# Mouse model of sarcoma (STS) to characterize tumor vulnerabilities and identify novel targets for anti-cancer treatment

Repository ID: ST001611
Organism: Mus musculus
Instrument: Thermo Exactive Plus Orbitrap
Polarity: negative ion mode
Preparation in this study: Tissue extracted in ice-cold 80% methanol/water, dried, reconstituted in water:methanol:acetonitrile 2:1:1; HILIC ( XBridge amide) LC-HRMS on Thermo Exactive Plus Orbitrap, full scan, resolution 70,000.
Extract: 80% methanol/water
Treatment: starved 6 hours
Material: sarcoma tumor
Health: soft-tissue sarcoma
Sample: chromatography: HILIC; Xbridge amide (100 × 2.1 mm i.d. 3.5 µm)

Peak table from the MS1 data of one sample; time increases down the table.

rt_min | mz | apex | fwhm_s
6.46 | 74.025 | 2.0e4 | 25
6.46 | 242.066 | 1.2e4 | 26
6.46 | 203.069 | 1.1e4 | 10
6.48 | 143.108 | 7.6e4 | 68
6.48 | 142.999 | 7.4e4 | 71
6.48 | 182.049 | 3.2e4 | 42
6.48 | 115.051 | 2.5e4 | 23
6.48 | 407.158 | 2.2e4 | 14
6.48 | 792.548 | 1.4e4 | 33
6.48 | 446.168 | 1.2e4 | 11
6.48 | 102.020 | 9.6e3 | 61
6.50 | 112.052 | 2.5e5 | 5
6.50 | 114.936 | 8.4e4 | 62
6.50 | 144.049 | 1.2e4 | 20
6.52 | 225.065 | 2.7e4 | 22
6.54 | 116.051 | 1.0e5 | 22
6.54 | 105.019 | 1.0e5 | 29
6.54 | 129.019 | 5.6e4 | 6
6.54 | 285.086 | 4.4e4 | 24
6.54 | 204.080 | 2.8e4 | 20
6.54 | 72.009 | 2.1e4 | 5
6.54 | 234.081 | 1.5e4 | 21
6.54 | 117.015 | 1.5e4 | 15
6.57 | 143.046 | 1.9e5 | 26
6.57 | 121.029 | 6.6e4 | 169
6.57 | 203.092 | 2.4e4 | 20
6.59 | 118.023 | 1.3e5 | 12
6.59 | 203.093 | 3.0e4 | 14
6.61 | 157.123 | 1.8e5 | 13
6.64 | 233.078 | 2.0e5 | 24
6.64 | 165.069 | 8.2e4 | 21
6.64 | 119.050 | 5.9e4 | 22
6.64 | 351.133 | 3.7e4 | 9
6.64 | 157.087 | 2.2e4 | 124
6.64 | 272.150 | 2.1e4 | 15
6.64 | 159.093 | 1.8e4 | 19
6.64 | 301.052 | 1.7e4 | 194
6.64 | 309.171 | 1.6e4 | 17
6.64 | 232.059 | 1.3e4 | 22
6.64 | 213.015 | 1.0e4 | 18
6.66 | 790.541 | 2.2e5 | 14
6.66 | 246.075 | 2.1e5 | 21
6.66 | 269.055 | 1.9e5 | 17
6.66 | 868.613 | 1.4e5 | 15
6.66 | 227.202 | 1.1e5 | 180
6.66 | 131.084 | 1.0e5 | 5
6.66 | 233.155 | 9.8e4 | 71
6.66 | 840.582 | 7.4e4 | 13
6.66 | 830.595 | 5.1e4 | 15
6.66 | 204.064 | 4.7e4 | 21
6.66 | 296.074 | 4.3e4 | 16
6.66 | 804.580 | 4.3e4 | 13
6.66 | 362.121 | 4.3e4 | 7
6.66 | 761.587 | 3.8e4 | 15
6.66 | 244.059 | 3.6e4 | 12
6.66 | 802.600 | 3.3e4 | 15
6.66 | 853.621 | 2.9e4 | 10
6.66 | 142.066 | 2.9e4 | 22
6.66 | 191.108 | 2.7e4 | 131
6.66 | 325.066 | 2.6e4 | 9
6.66 | 146.061 | 2.5e4 | 15
6.66 | 327.182 | 2.4e4 | 19
6.66 | 800.585 | 2.4e4 | 9
6.66 | 265.044 | 2.3e4 | 13
6.66 | 150.002 | 2.3e4 | 39
6.66 | 923.653 | 2.3e4 | 6
6.66 | 222.030 | 2.2e4 | 21
6.66 | 293.176 | 2.2e4 | 35
6.66 | 356.104 | 2.2e4 | 27
6.66 | 133.052 | 2.2e4 | 10
6.66 | 850.601 | 1.5e4 | 7
6.66 | 389.310 | 1.5e4 | 12
6.66 | 260.060 | 1.5e4 | 16
6.66 | 390.144 | 1.4e4 | 13
6.66 | 724.531 | 1.4e4 | 11
6.66 | 213.186 | 1.3e4 | 160
6.66 | 170.057 | 1.3e4 | 14
6.66 | 774.549 | 1.2e4 | 13
6.66 | 149.061 | 1.2e4 | 51
6.66 | 282.041 | 1.1e4 | 5
6.66 | 398.157 | 1.1e4 | 7
6.66 | 158.119 | 1.1e4 | 9
6.66 | 716.526 | 1.1e4 | 9
6.66 | 582.379 | 1.1e4 | 7
6.66 | 750.545 | 9.6e3 | 7
6.66 | 103.055 | 9.3e3 | 15
6.68 | 792.581 | 3.8e5 | 15
6.68 | 153.031 | 3.8e5 | 12
6.68 | 231.135 | 9.0e4 | 18
6.68 | 844.611 | 6.1e4 | 17
6.68 | 144.046 | 5.8e4 | 54
6.68 | 146.025 | 3.8e4 | 221
6.68 | 865.585 | 3.6e4 | 14
6.68 | 284.268 | 3.5e4 | 40
6.68 | 322.061 | 2.9e4 | 14
6.68 | 117.015 | 2.9e4 | 15
6.68 | 766.544 | 2.5e4 | 15
6.68 | 180.016 | 2.1e4 | 17
6.68 | 118.066 | 2.0e4 | 22
6.68 | 320.063 | 1.8e4 | 8
